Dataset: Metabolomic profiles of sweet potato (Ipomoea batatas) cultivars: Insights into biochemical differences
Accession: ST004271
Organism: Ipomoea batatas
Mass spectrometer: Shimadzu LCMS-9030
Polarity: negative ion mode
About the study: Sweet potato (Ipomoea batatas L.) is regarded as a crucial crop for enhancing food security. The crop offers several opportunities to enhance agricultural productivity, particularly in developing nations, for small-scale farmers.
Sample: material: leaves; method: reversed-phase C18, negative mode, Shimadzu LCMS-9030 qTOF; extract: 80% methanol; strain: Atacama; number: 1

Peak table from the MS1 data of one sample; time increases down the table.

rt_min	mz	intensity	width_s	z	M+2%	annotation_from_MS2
3.99	967.2930	4.6e3	4	1	35
4.00	591.1370	6.7e3	5	1	-
4.00	680.1666	5.0e3	13	-	-
4.01	502.0514	7.1e3	10	-	-
4.01	475.0711	4.7e3	4	1	-
4.01	435.0764	5.6e3	4	-	-
4.01	575.1421	4.7e3	5	1	-
4.01	677.1529	1.7e5	6	1	11
4.01	557.0620	1.1e4	5	1	11	C22H21O15S-
4.01	483.1519	5.7e3	5	1	-
4.02	353.0145	5.9e3	1	-	-
4.03	709.1760	5.7e3	17	-	-
4.03	488.9813	5.0e3	13	1	-
4.04	347.0812	1.9e5	5	1	8
4.04	281.1398	6.2e3	4	1	-
4.04	863.2098	2.7e4	4	1	22
4.04	521.2615	7.4e3	6	-	-
4.04	243.9870	1.6e4	29	2	-
4.05	681.2207	5.4e3	4	1	20
4.06	707.1634	2.0e4	19	-	-	C35H31O16-
4.06	473.1463	8.7e3	4	1	-
4.07	511.2196	1.6e4	5	1	12	C25H35O11-
4.07	683.1668	1.0e4	7	1	-
4.08	639.1765	9.2e3	4	1	18
4.08	783.2196	8.1e4	4	1	20
4.08	479.2509	7.7e3	9	1	-	C22H39O11-
4.09	945.2513	1.6e4	4	1	28
4.09	737.1740	1.5e4	9	1	-	C36H33O17-
4.09	767.2210	4.7e3	5	1	-
4.10	267.0912	2.6e5	5	1	7
4.10	413.1462	1.1e4	5	1	7
4.10	823.2689	9.3e3	3	1	-
4.10	450.0564	8.2e3	4	2	-
4.11	349.0959	1.8e4	5	1	10
4.11	249.0619	6.3e3	5	1	-
4.11	519.1883	5.4e3	5	1	-
4.11	314.9779	1.3e4	2	-	-
4.11	925.1534	1.0e4	5	1	-
4.11	498.2106	7.5e3	5	1	13
4.11	765.2094	6.2e3	6	-	-
4.12	491.0878	6.0e3	3	1	-
4.12	911.1371	6.4e4	5	1	23
4.12	531.1519	1.1e4	5	1	14	C26H27O12-
4.13	497.2072	3.2e4	5	-	-
4.13	595.0777	1.7e4	3	1	21	C25H23O15S-
4.13	409.0243	7.0e4	5	1	9	C17H13O10S-
4.13	395.0087	4.5e5	5	1	9	C16H11O10S-
4.13	315.0515	4.2e4	5	1	-
4.13	603.1767	1.9e4	5	1	-
4.13	314.9811	1.7e4	4	-	-
4.13	459.2245	1.3e4	5	1	-
4.13	927.1640	8.8e3	4	-	-
4.13	813.0073	7.8e3	4	1	22
4.14	413.2190	5.0e3	5	1	-
4.15	207.0663	8.1e3	5	1	-
4.15	893.1843	5.7e3	4	1	-
4.15	487.1621	4.5e3	5	-	-
4.15	369.0623	4.9e3	6	1	-
4.17	497.1675	1.3e4	5	1	10	C23H29O12-
4.17	513.1049	5.3e3	7	-	-
4.18	945.5977	4.6e3	4	1	28
4.18	767.0945	5.2e3	7	1	-
4.19	583.2406	5.4e3	6	2	-
4.19	677.4988	4.6e3	5	1	-
4.19	723.5045	6.7e4	5	1	11
4.20	509.1675	1.4e4	5	-	-	C24H29O12-
4.20	343.0828	6.0e3	5	1	-
4.20	311.1174	2.1e4	5	1	8
4.20	743.1637	9.5e3	9	-	-
4.20	713.4756	8.7e3	5	-	-
4.21	465.1778	7.7e3	5	-	-
4.22	327.0878	2.6e4	10	1	4	C18H15O6-
4.22	505.2663	4.1e4	5	1	7
4.22	463.2553	6.3e3	14	-	-
4.22	453.0603	6.0e3	11	-	-
4.22	467.2145	4.7e3	5	-	-
4.23	385.0936	1.3e4	4	-	-	C20H17O8-
4.24	703.1323	1.0e4	9	1	-
4.24	617.2253	6.6e3	5	1	-
4.24	445.2451	5.2e3	7	-	-
4.25	503.2508	2.0e4	6	1	-
4.25	379.0136	5.1e4	5	1	-	C16H11O9S-
4.27	573.1627	2.5e4	5	1	11	C28H29O13-
4.27	381.0084	6.1e3	3	1	-
4.27	328.9941	5.3e3	1	-	-
4.27	925.1527	2.5e4	6	-	-
4.27	927.1574	5.3e3	6	-	-
4.28	983.1947	7.9e3	4	1	25
4.28	619.2408	1.7e4	6	1	-
4.28	529.1728	8.6e3	6	1	-	C27H29O11-
4.29	329.0670	8.8e3	6	1	-
4.29	299.0199	4.7e3	6	-	-
4.29	781.1100	8.4e3	5	-	-
4.29	412.0265	6.4e3	6	-	-
4.29	409.0243	4.0e5	6	1	-	C17H13O10S-
4.29	453.1710	1.4e5	5	1	10
4.29	926.1562	1.2e4	6	-	-
4.30	467.1602	9.2e3	5	1	-
4.30	575.2520	8.5e3	8	-	-
4.30	411.0241	3.4e4	6	-	-
